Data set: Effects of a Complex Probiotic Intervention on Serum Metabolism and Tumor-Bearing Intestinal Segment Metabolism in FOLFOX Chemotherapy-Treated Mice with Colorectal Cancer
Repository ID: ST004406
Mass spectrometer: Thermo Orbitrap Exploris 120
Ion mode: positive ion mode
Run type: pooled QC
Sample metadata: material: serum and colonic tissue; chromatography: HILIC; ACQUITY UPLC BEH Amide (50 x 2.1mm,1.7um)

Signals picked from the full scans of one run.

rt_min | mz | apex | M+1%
4.16 | 274.990 | 4.2e5 | -
4.16 | 270.168 | 3.6e5 | 33
4.18 | 339.097 | 3.7e6 | 11
4.18 | 361.079 | 2.5e6 | -
4.18 | 345.071 | 2.3e6 | 11
4.18 | 420.163 | 2.1e6 | -
4.18 | 374.215 | 1.4e6 | 15
4.18 | 170.092 | 1.2e6 | -
4.18 | 122.081 | 1.0e6 | -
4.18 | 377.053 | 9.5e5 | -
4.18 | 110.071 | 8.9e5 | -
4.18 | 188.176 | 8.7e5 | -
4.18 | 72.081 | 8.0e5 | -
4.18 | 89.107 | 7.7e5 | -
4.18 | 363.081 | 6.8e5 | -
4.18 | 404.226 | 5.4e5 | -
4.18 | 147.113 | 5.2e5 | -
4.18 | 405.209 | 4.2e5 | -
4.18 | 182.058 | 4.1e5 | -
4.18 | 342.166 | 3.8e5 | -
4.18 | 400.230 | 2.9e5 | -
4.19 | 174.135 | 1.3e6 | -
4.19 | 447.068 | 7.6e5 | -
4.19 | 204.086 | 6.0e5 | -
4.19 | 245.149 | 5.7e5 | -
4.20 | 654.096 | 5.3e5 | -
4.20 | 476.247 | 5.2e5 | -
4.20 | 357.225 | 4.1e5 | -
4.20 | 544.284 | 3.1e5 | -
4.21 | 349.054 | 3.4e6 | 10
4.21 | 356.076 | 1.5e6 | -
4.21 | 371.036 | 1.4e6 | 11
4.21 | 137.046 | 6.4e5 | -
4.21 | 343.234 | 5.6e5 | -
4.21 | 176.122 | 4.7e5 | -
4.21 | 387.010 | 4.4e5 | -
4.21 | 331.198 | 3.8e5 | -
4.21 | 378.058 | 3.8e5 | -
4.21 | 428.176 | 3.6e5 | -
4.21 | 323.169 | 3.2e5 | -
4.21 | 386.240 | 3.1e5 | -
4.21 | 450.158 | 2.7e5 | -
4.21 | 84.081 | 2.6e5 | -
4.21 | 229.154 | 2.6e5 | -
4.21 | 213.098 | 2.5e5 | -
4.21 | 1010.181 | 2.5e5 | -
4.21 | 417.245 | 2.4e5 | -
4.22 | 181.028 | 3.8e5 | -
4.22 | 393.018 | 2.8e5 | -
4.22 | 372.224 | 2.4e5 | -
4.23 | 275.171 | 3.0e6 | 9
4.23 | 343.209 | 2.1e6 | 14
4.23 | 308.102 | 2.0e6 | 8
4.23 | 375.199 | 1.4e6 | -
4.23 | 259.092 | 1.1e6 | -
4.23 | 165.051 | 9.1e5 | -
4.23 | 324.045 | 8.8e5 | -
4.23 | 407.229 | 7.8e5 | 21
4.23 | 302.063 | 6.0e5 | -
4.23 | 262.140 | 5.7e5 | -
4.23 | 531.293 | 4.6e5 | 52
4.23 | 627.175 | 2.7e5 | -
4.23 | 258.144 | 2.6e5 | -
4.23 | 340.019 | 2.5e5 | -
4.24 | 284.053 | 1.5e6 | 8
4.24 | 157.080 | 1.1e6 | -
4.24 | 361.183 | 5.6e5 | -
4.24 | 619.269 | 5.4e5 | -
4.24 | 140.002 | 5.0e5 | -
4.24 | 390.210 | 4.8e5 | -
4.24 | 146.165 | 4.6e5 | -
4.24 | 362.203 | 4.5e5 | -
4.24 | 191.139 | 2.9e5 | -
4.24 | 305.182 | 2.8e5 | -
4.26 | 289.162 | 2.5e6 | 9
4.26 | 263.087 | 1.0e6 | 11
4.26 | 245.077 | 5.8e5 | -
4.26 | 503.258 | 3.3e5 | -
4.26 | 539.294 | 2.6e5 | -
4.26 | 315.172 | 2.5e5 | 44
4.27 | 484.117 | 1.2e6 | -
4.27 | 299.085 | 9.4e5 | -
4.27 | 374.156 | 8.4e5 | -
4.27 | 397.256 | 8.0e5 | 19
4.27 | 346.208 | 6.6e5 | -
4.27 | 653.112 | 6.3e5 | -
4.27 | 376.194 | 4.6e5 | -
4.27 | 315.059 | 4.2e5 | -
4.27 | 432.221 | 4.2e5 | -
4.27 | 140.093 | 3.6e5 | -
4.27 | 233.149 | 3.3e5 | -
4.27 | 506.099 | 2.7e5 | -
4.28 | 272.172 | 3.7e6 | 12
4.28 | 314.121 | 5.8e5 | -
4.28 | 249.072 | 4.0e5 | -
4.29 | 428.037 | 2.0e6 | 12
4.29 | 450.019 | 4.6e5 | -
4.29 | 690.353 | 2.9e5 | -
4.29 | 246.181 | 2.9e5 | -
4.30 | 276.155 | 2.4e6 | 10
4.30 | 255.134 | 3.9e5 | -
4.30 | 340.081 | 3.8e5 | -
4.30 | 347.193 | 2.8e5 | -
4.30 | 234.087 | 2.4e5 | -
4.31 | 324.059 | 1.2e6 | 9
4.31 | 200.953 | 5.7e5 | -
4.31 | 346.041 | 4.3e5 | -
4.31 | 216.927 | 2.8e5 | -
4.33 | 219.134 | 4.6e5 | -
4.33 | 248.078 | 3.2e5 | -
4.33 | 247.140 | 3.0e5 | -
4.33 | 346.183 | 2.5e5 | -
4.34 | 204.134 | 3.1e6 | 8
4.34 | 225.123 | 1.4e6 | 10
4.34 | 574.808 | 1.4e6 | 53
4.34 | 219.005 | 5.9e5 | -
4.34 | 313.029 | 5.0e5 | -
4.34 | 332.193 | 3.9e5 | -
4.34 | 346.055 | 3.2e5 | -
4.34 | 273.037 | 2.9e5 | -
4.34 | 264.144 | 2.8e5 | -
4.35 | 539.290 | 5.8e5 | 54
4.35 | 208.118 | 5.5e5 | -
4.35 | 223.075 | 4.5e5 | -
4.35 | 874.773 | 3.0e5 | -
4.35 | 382.214 | 2.5e5 | 41
4.36 | 364.065 | 1.6e6 | 10
4.36 | 388.219 | 4.2e5 | -
4.36 | 362.203 | 4.0e5 | -
4.36 | 313.112 | 3.4e5 | -
4.36 | 447.232 | 2.4e5 | -
4.37 | 329.193 | 3.3e6 | 14
4.37 | 223.082 | 1.3e6 | 9
4.37 | 386.047 | 4.0e5 | -
4.37 | 467.252 | 2.5e5 | 66
4.38 | 262.176 | 1.6e6 | 12
4.38 | 261.156 | 1.2e6 | -
4.38 | 433.204 | 5.2e5 | -
4.38 | 315.203 | 4.9e5 | 14
4.38 | 612.128 | 3.2e5 | -
4.38 | 756.869 | 2.5e5 | 111
4.39 | 449.077 | 7.5e5 | 15
4.39 | 457.252 | 3.7e5 | -
4.41 | 427.095 | 3.7e6 | 15
4.41 | 399.144 | 1.3e6 | 21
4.41 | 690.597 | 3.6e5 | 61
4.41 | 690.347 | 3.5e5 | 116
4.41 | 488.258 | 2.9e5 | -
4.41 | 771.874 | 2.5e5 | -
4.42 | 305.001 | 5.6e5 | -
4.42 | 205.118 | 5.2e5 | -
4.42 | 320.975 | 4.8e5 | -
4.42 | 88.076 | 3.0e5 | -
4.43 | 147.076 | 3.6e6 | -
4.43 | 283.019 | 2.9e6 | 7
4.43 | 271.152 | 2.4e6 | 30
4.43 | 261.037 | 1.1e6 | 6
4.43 | 170.057 | 9.2e5 | -
4.43 | 243.026 | 8.6e5 | -
4.43 | 225.016 | 7.3e5 | -
4.43 | 278.063 | 7.2e5 | -
4.43 | 298.993 | 6.1e5 | -
4.43 | 521.067 | 5.9e5 | -
4.43 | 149.128 | 5.7e5 | -
4.43 | 489.231 | 5.1e5 | 51
4.43 | 543.049 | 4.2e5 | -
4.43 | 541.298 | 3.9e5 | -
4.43 | 402.979 | 3.5e5 | -
4.43 | 127.039 | 3.1e5 | -
4.43 | 207.005 | 2.8e5 | -
4.44 | 114.066 | 2.5e6 | -
4.44 | 419.225 | 4.5e5 | 18
4.44 | 718.379 | 4.4e5 | 112
4.44 | 142.948 | 3.4e5 | -
4.44 | 664.172 | 2.6e5 | -
4.46 | 235.071 | 1.3e6 | 11
4.46 | 266.160 | 1.1e6 | 11
4.47 | 293.098 | 1.2e6 | 12
4.47 | 584.133 | 1.2e6 | 23
4.47 | 402.056 | 9.0e5 | 9
4.47 | 314.668 | 3.8e5 | 35
4.47 | 424.038 | 3.6e5 | -
4.49 | 433.215 | 2.8e5 | -
4.49 | 283.967 | 2.6e5 | -
4.50 | 233.149 | 2.9e6 | 10
4.50 | 244.165 | 9.4e5 | 11
4.50 | 235.092 | 9.1e5 | 8
4.50 | 389.132 | 6.2e5 | 13
4.50 | 179.982 | 3.6e5 | -
4.50 | 517.742 | 3.3e5 | 42
4.50 | 543.075 | 2.8e5 | -
4.51 | 338.076 | 1.9e6 | 9
4.51 | 375.098 | 3.0e5 | -
4.51 | 387.088 | 2.8e5 | -
4.51 | 185.990 | 2.5e5 | -
4.51 | 299.970 | 2.5e5 | -
4.52 | 164.008 | 1.6e6 | -
4.52 | 305.027 | 1.3e6 | 5
4.52 | 424.064 | 1.2e6 | 8
4.52 | 302.164 | 9.3e5 | 29
